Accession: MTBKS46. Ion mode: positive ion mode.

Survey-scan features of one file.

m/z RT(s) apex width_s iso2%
177.034 562 1.1e6 66 -
528.280 568 1.4e6 13 -
145.542 568 1.1e6 19 -
187.081 568 9.1e5 35 -
202.078 574 9.3e5 19 -
141.959 577 1.1e6 91 -
255.970 577 1.0e6 35 -
145.542 580 1.0e6 16 -
184.985 580 8.8e5 16 -
419.316 584 1.7e6 82 -
238.050 584 1.0e6 22 -
221.042 584 9.3e5 19 -
201.008 587 1.8e6 31 -
177.054 590 9.6e5 13 -
218.024 593 5.5e6 31 -
236.034 593 8.3e5 41 -
145.540 596 1.3e6 16 -
202.078 596 8.6e5 82 -
145.539 602 1.4e6 19 -
447.347 606 1.5e6 47 -
145.539 606 1.4e6 28 -
221.043 606 8.4e5 13 -
218.023 612 4.4e6 16 -
380.094 612 3.8e6 19 -
238.050 612 1.0e6 35 -
145.539 618 1.1e6 13 -
218.024 621 5.0e6 28 -
145.539 621 1.2e6 16 -
221.043 621 9.8e5 31 -
238.050 628 1.0e6 38 -
220.039 631 9.6e6 22 -
201.008 634 1.5e6 22 -
177.034 634 9.4e5 25 -
145.538 637 1.4e6 9 -
220.039 640 1.5e7 22 -
201.008 640 2.5e6 94 -
145.538 640 1.1e6 16 -
182.985 640 8.7e5 25 -
236.034 640 8.6e5 82 -
145.538 640 8.4e5 22 -
